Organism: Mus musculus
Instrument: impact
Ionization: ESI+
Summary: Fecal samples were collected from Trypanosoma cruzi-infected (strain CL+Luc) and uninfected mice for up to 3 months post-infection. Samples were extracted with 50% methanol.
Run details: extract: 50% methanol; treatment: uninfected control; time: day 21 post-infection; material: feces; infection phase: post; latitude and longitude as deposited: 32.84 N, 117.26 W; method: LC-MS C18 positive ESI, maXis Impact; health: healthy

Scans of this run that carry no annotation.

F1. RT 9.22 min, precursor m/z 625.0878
99.0864 <15.8>, 103.0431 <20.7>, 117.0950 <43.0>, 133.0901 <16.2>, 175.1359 <23.1>, 313.2021 <21.3>, 331.2144 <14.7>, 355.0733 <22.7>, 377.1774 <13.7>, 389.2524 <37.5>, 447.2972 <45.3>, 448.3043 <15.4>, 505.3355 <25.0>, 540.0067 <14.5>, 563.3762 <26.7>, 621.4186 <19.5>, 622.0287 <100.0>, 623.0333 <25.2>

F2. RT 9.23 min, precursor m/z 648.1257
89.0647 <33.1>, 99.0842 <24.5>, 115.0800 <23.7>, 117.0960 <100.0>, 133.0912 <51.0>, 157.1260 <26.9>, 175.1359 <89.4>, 177.1158 <25.3>, 233.1768 <29.5>, 331.2106 <28.4>, 371.2431 <24.5>, 389.2524 <58.6>, 393.2105 <28.9>, 447.2925 <73.4>, 505.3344 <46.3>, 509.2936 <23.7>, 563.3757 <35.6>, 621.4166 <38.8>

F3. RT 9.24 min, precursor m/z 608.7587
99.0850 <32.3>, 103.0438 <34.0>, 117.0961 <97.6>, 157.1257 <30.1>, 175.1362 <63.0>, 233.1783 <31.7>, 331.2133 <37.3>, 333.1547 <52.3>, 371.2436 <37.1>, 389.2548 <100.0>, 410.2392 <29.4>, 447.2937 <75.5>, 449.2387 <35.8>, 505.3310 <49.0>, 563.3741 <49.6>, 605.3936 <81.1>, 605.7398 <61.1>, 606.0634 <47.4>

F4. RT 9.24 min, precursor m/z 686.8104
89.0644 <35.0>, 99.0849 <50.8>, 103.0432 <48.7>, 115.0808 <47.6>, 117.0957 <100.0>, 133.0895 <57.9>, 157.1264 <60.6>, 175.1361 <98.6>, 233.1760 <55.3>, 389.2538 <33.7>, 447.2886 <38.7>, 505.3415 <34.6>, 664.4399 <39.0>, 683.4349 <70.3>, 683.7770 <61.2>, 683.9458 <32.6>, 684.4349 <51.2>, 685.2123 <36.1>

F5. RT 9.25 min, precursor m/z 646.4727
87.0494 <26.6>, 117.0952 <87.2>, 133.0889 <30.5>, 157.1254 <31.2>, 175.1370 <60.4>, 313.1999 <29.0>, 371.2372 <31.6>, 389.2516 <63.5>, 393.2140 <33.8>, 447.2942 <100.0>, 505.3332 <51.2>, 563.3768 <32.0>, 621.4182 <28.7>, 625.3746 <33.3>, 643.4178 <33.7>, 644.0829 <65.7>, 644.4151 <78.2>, 644.7554 <53.7>

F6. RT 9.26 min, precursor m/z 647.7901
87.0491 <24.8>, 89.0649 <23.6>, 117.0952 <100.0>, 133.0897 <45.5>, 157.1246 <37.6>, 175.1363 <49.1>, 371.2357 <29.9>, 389.2540 <65.1>, 393.2113 <36.5>, 440.2687 <26.8>, 447.2929 <80.5>, 505.3358 <45.9>, 563.3766 <43.6>, 621.4199 <30.2>, 625.3798 <36.8>, 644.4189 <71.9>, 644.7546 <46.2>, 645.0891 <23.9>

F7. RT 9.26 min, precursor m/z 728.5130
87.0491 <30.5>, 99.0853 <40.4>, 115.0789 <37.0>, 117.0957 <100.0>, 133.0898 <50.2>, 157.1084 <31.5>, 157.1260 <53.5>, 175.1370 <69.7>, 177.1164 <31.5>, 186.1283 <33.6>, 233.1778 <56.3>, 389.2521 <75.5>, 447.2933 <96.8>, 505.3365 <85.3>, 563.3741 <70.2>, 621.4187 <59.9>, 668.4512 <38.5>, 679.4568 <42.1>

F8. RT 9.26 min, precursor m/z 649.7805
99.0847 <41.0>, 117.0948 <88.9>, 133.0901 <58.1>, 175.1372 <83.3>, 233.1771 <37.7>, 313.1999 <48.5>, 331.2135 <36.1>, 371.2424 <34.5>, 389.2525 <100.0>, 393.2125 <68.7>, 440.2685 <34.7>, 447.2916 <97.4>, 469.2921 <44.8>, 498.3098 <41.1>, 505.3378 <93.1>, 563.3770 <75.0>, 621.4168 <69.7>, 625.3763 <53.1>

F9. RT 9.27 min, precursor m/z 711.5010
87.0488 <26.8>, 89.0643 <34.8>, 99.0848 <45.8>, 115.0779 <29.5>, 117.0953 <97.8>, 133.0896 <70.1>, 144.0806 <25.2>, 157.1261 <42.5>, 175.1368 <100.0>, 177.1160 <35.3>, 233.1759 <37.5>, 449.2736 <24.6>, 537.3248 <24.5>, 697.4365 <24.2>, 708.1285 <47.2>, 708.4645 <47.3>, 708.8029 <29.2>, 709.4725 <24.8>

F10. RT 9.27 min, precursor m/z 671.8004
87.0498 <9.2>, 99.0848 <10.4>, 103.0427 <11.5>, 115.0793 <9.4>, 117.0952 <19.1>, 133.0893 <13.8>, 157.1271 <9.5>, 175.1375 <12.1>, 233.1781 <7.1>, 389.2515 <8.0>, 447.2941 <9.9>, 505.3354 <7.4>, 649.4290 <13.5>, 668.4299 <11.9>, 668.7625 <18.6>, 669.1022 <15.5>, 669.4321 <100.0>, 669.9327 <72.1>

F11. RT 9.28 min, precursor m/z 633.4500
87.0480 <31.0>, 99.0855 <33.5>, 115.0792 <25.4>, 117.0952 <97.3>, 133.0901 <36.2>, 157.1260 <29.2>, 175.1367 <58.1>, 313.1989 <30.8>, 349.1862 <50.9>, 389.2511 <73.2>, 447.2920 <100.0>, 448.2942 <26.6>, 505.3337 <58.6>, 523.3105 <24.9>, 563.3752 <46.2>, 581.3476 <29.7>, 621.4183 <46.0>, 630.0778 <35.6>

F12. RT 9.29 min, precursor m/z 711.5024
87.0487 <35.9>, 89.0657 <24.5>, 99.0850 <62.4>, 115.0792 <30.3>, 117.0957 <100.0>, 133.0894 <80.9>, 144.0820 <24.8>, 157.1264 <47.0>, 175.1360 <66.3>, 177.1173 <37.3>, 233.1786 <26.4>, 449.2733 <27.5>, 667.4210 <23.7>, 681.4351 <24.5>, 707.7917 <36.6>, 708.1256 <53.3>, 708.4606 <42.9>, 709.4620 <29.3>

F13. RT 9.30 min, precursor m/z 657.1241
87.0489 <57.6>, 99.0858 <44.8>, 115.0786 <53.3>, 117.0966 <93.3>, 133.0896 <50.0>, 157.1264 <45.8>, 175.1375 <100.0>, 233.1782 <55.8>, 313.1996 <41.5>, 389.2529 <44.9>, 447.2963 <41.8>, 505.3365 <48.4>, 634.7499 <33.1>, 635.0801 <42.7>, 653.7552 <41.4>, 654.0892 <65.1>, 654.4236 <81.0>, 655.4135 <37.3>

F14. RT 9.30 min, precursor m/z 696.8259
87.0494 <41.4>, 89.0647 <53.2>, 99.0842 <50.7>, 115.0793 <60.2>, 117.0949 <100.0>, 133.0900 <85.3>, 157.1270 <49.4>, 175.1371 <99.4>, 177.1151 <49.0>, 233.1805 <36.8>, 319.1724 <28.9>, 363.2028 <28.1>, 449.2700 <31.8>, 493.2986 <34.5>, 507.3159 <31.2>, 693.4550 <48.7>, 693.7892 <50.6>, 694.1241 <31.8>

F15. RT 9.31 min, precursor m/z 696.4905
87.0488 <27.5>, 89.0653 <42.1>, 99.0848 <41.4>, 108.0900 <27.3>, 115.0801 <46.4>, 117.0960 <100.0>, 133.0900 <76.6>, 157.1266 <45.4>, 175.1355 <72.0>, 177.1169 <44.2>, 233.1769 <30.7>, 389.2529 <27.9>, 505.3324 <30.8>, 535.3464 <29.5>, 681.4436 <30.9>, 693.1136 <26.9>, 693.4528 <42.7>, 693.7906 <33.4>

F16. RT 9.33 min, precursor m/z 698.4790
87.0482 <51.7>, 99.0855 <38.5>, 115.0807 <64.2>, 117.0954 <100.0>, 133.0896 <78.8>, 144.0815 <36.8>, 157.1274 <42.5>, 175.1364 <70.8>, 177.1169 <45.5>, 233.1761 <42.1>, 389.2525 <44.0>, 447.2914 <45.1>, 505.3317 <52.0>, 563.3760 <37.5>, 695.4528 <44.1>, 695.9684 <41.1>, 696.2200 <63.7>, 696.4618 <54.3>

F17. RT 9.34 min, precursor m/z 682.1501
87.0496 <39.2>, 89.0642 <40.3>, 99.0853 <67.9>, 115.0798 <43.9>, 117.0963 <100.0>, 133.0907 <89.0>, 157.1257 <60.5>, 175.1370 <74.4>, 177.1169 <43.2>, 233.1785 <40.5>, 331.2093 <32.4>, 389.2531 <35.3>, 435.2605 <31.5>, 447.2918 <32.1>, 593.3879 <31.4>, 678.7798 <48.6>, 679.1144 <55.2>, 679.4457 <54.8>

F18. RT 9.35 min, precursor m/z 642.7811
115.0796 <32.3>, 117.0953 <100.0>, 133.0896 <28.1>, 157.1260 <32.9>, 175.1358 <85.8>, 233.1784 <32.8>, 313.2001 <32.6>, 331.2137 <27.1>, 389.2525 <47.3>, 403.2404 <26.1>, 447.2939 <68.4>, 505.3333 <59.5>, 563.3735 <48.5>, 621.4150 <41.3>, 639.4144 <40.7>, 640.0872 <31.1>, 640.4097 <76.4>, 640.9127 <33.5>

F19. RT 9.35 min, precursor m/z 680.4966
89.0650 <26.8>, 99.0851 <43.3>, 115.0800 <30.4>, 117.0957 <100.0>, 133.0897 <56.8>, 157.1259 <42.4>, 175.1372 <48.1>, 233.1779 <39.4>, 349.1876 <31.7>, 389.2437 <39.8>, 447.2938 <45.4>, 505.3330 <45.6>, 563.3742 <27.3>, 621.4138 <30.8>, 677.4108 <43.0>, 678.1001 <30.9>, 678.4177 <30.7>, 678.7800 <37.4>

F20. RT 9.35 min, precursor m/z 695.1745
87.0493 <22.0>, 99.0857 <26.9>, 115.0795 <37.7>, 117.0957 <85.9>, 133.0906 <46.0>, 157.1274 <24.1>, 175.1362 <59.7>, 177.1167 <21.5>, 233.1794 <30.0>, 389.2492 <33.8>, 447.2961 <29.8>, 505.3382 <40.4>, 563.3759 <35.7>, 621.4181 <33.8>, 692.0887 <32.6>, 692.7842 <100.0>, 693.1189 <97.5>, 693.4554 <89.6>

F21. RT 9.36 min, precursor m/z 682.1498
87.0492 <29.6>, 99.0857 <39.6>, 115.0791 <34.5>, 117.0949 <100.0>, 133.0901 <54.4>, 157.1270 <40.2>, 175.1371 <46.9>, 177.1154 <25.4>, 233.1770 <47.3>, 389.2522 <49.3>, 433.2763 <26.1>, 447.2936 <48.0>, 505.3371 <37.2>, 563.3745 <34.7>, 621.4238 <30.1>, 678.7822 <33.1>, 679.1117 <25.5>, 679.4543 <50.0>

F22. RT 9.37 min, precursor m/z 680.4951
89.0644 <44.4>, 99.0857 <42.9>, 115.0801 <49.1>, 117.0953 <100.0>, 133.0903 <50.2>, 157.1271 <32.9>, 175.1370 <80.7>, 177.1172 <33.9>, 389.2510 <38.5>, 447.2910 <45.7>, 491.3109 <31.8>, 505.3365 <67.7>, 563.3760 <46.0>, 669.4038 <36.0>, 677.4085 <40.6>, 678.1074 <65.9>, 678.4452 <96.3>, 678.7748 <71.6>

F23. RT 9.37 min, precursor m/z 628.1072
87.0503 <31.4>, 99.0835 <33.4>, 115.0805 <28.5>, 117.0948 <100.0>, 157.1263 <50.9>, 175.1375 <90.6>, 186.1277 <27.8>, 233.1785 <41.2>, 313.2007 <30.2>, 331.2138 <34.2>, 389.2496 <68.2>, 447.2923 <85.6>, 505.3337 <60.8>, 563.3724 <42.8>, 623.3685 <29.5>, 624.7330 <30.9>, 625.0767 <45.4>, 625.4089 <36.5>

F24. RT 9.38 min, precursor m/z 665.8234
87.0480 <44.1>, 99.0855 <46.1>, 117.0956 <97.3>, 133.0906 <68.3>, 157.1257 <46.9>, 175.1369 <100.0>, 177.1156 <34.5>, 233.1779 <48.0>, 389.2494 <39.9>, 447.2913 <46.7>, 505.3349 <46.0>, 563.3732 <35.0>, 621.4149 <36.6>, 623.3995 <33.5>, 651.4274 <28.8>, 663.4263 <49.0>, 663.7634 <31.6>, 664.1011 <62.5>

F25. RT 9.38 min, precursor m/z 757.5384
99.0845 <28.7>, 115.0803 <28.8>, 117.0952 <100.0>, 157.1082 <27.9>, 157.1255 <41.5>, 175.1366 <65.7>, 177.1163 <24.0>, 186.1284 <46.3>, 233.1784 <43.1>, 313.2010 <27.1>, 331.2103 <24.6>, 389.2532 <60.4>, 447.2945 <78.1>, 505.3353 <77.4>, 563.3758 <59.2>, 621.4182 <56.2>, 679.4614 <49.4>, 737.5016 <34.2>

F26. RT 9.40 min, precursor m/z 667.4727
87.0490 <41.4>, 89.0652 <48.2>, 99.0851 <43.6>, 115.0793 <54.7>, 117.0958 <100.0>, 133.0893 <61.8>, 157.1262 <51.0>, 175.1359 <86.8>, 177.1171 <33.8>, 233.1772 <46.6>, 389.2522 <56.6>, 393.2099 <46.4>, 447.2914 <68.1>, 505.3299 <59.1>, 563.3750 <54.5>, 621.4151 <41.1>, 664.1037 <47.9>, 664.4404 <48.0>

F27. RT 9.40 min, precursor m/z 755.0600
99.0857 <28.0>, 115.0799 <32.1>, 117.0951 <100.0>, 133.0899 <23.0>, 157.1068 <29.9>, 157.1261 <39.8>, 175.1368 <82.5>, 186.1266 <29.7>, 233.1786 <48.4>, 389.2516 <49.3>, 447.2932 <60.6>, 505.3365 <63.1>, 563.3766 <53.4>, 621.4185 <50.4>, 622.4219 <22.9>, 679.4627 <31.1>, 737.5011 <27.9>, 751.8201 <29.1>

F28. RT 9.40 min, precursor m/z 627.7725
99.0863 <42.6>, 115.0805 <33.9>, 117.0961 <100.0>, 157.1273 <32.9>, 175.1373 <56.2>, 186.1267 <27.9>, 233.1792 <48.3>, 331.2104 <30.8>, 389.2532 <67.6>, 447.2935 <56.1>, 449.2383 <28.1>, 505.3324 <38.3>, 563.3730 <27.9>, 621.4202 <31.7>, 624.3970 <30.3>, 624.7466 <65.8>, 625.0790 <71.1>, 625.4147 <68.3>

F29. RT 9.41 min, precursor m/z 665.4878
87.0499 <29.7>, 115.0804 <41.2>, 117.0954 <91.2>, 133.0909 <39.4>, 157.1274 <38.2>, 175.1370 <73.8>, 177.1178 <35.2>, 233.1768 <45.8>, 313.2020 <29.0>, 389.2526 <59.8>, 393.2077 <31.0>, 447.2900 <66.8>, 505.3331 <61.2>, 563.3773 <42.4>, 621.4147 <39.5>, 625.3801 <28.4>, 663.4298 <100.0>, 663.7659 <88.6>

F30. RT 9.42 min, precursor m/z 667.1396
87.0501 <50.6>, 99.0857 <44.2>, 117.0954 <96.7>, 133.0906 <48.1>, 175.1368 <72.0>, 233.1766 <33.1>, 313.2014 <35.1>, 389.2526 <82.0>, 393.2107 <36.0>, 447.2940 <73.1>, 505.3347 <70.2>, 563.3776 <51.8>, 621.4178 <50.5>, 663.4353 <32.7>, 663.7678 <100.0>, 664.1019 <95.6>, 664.4376 <44.0>, 664.7706 <37.0>
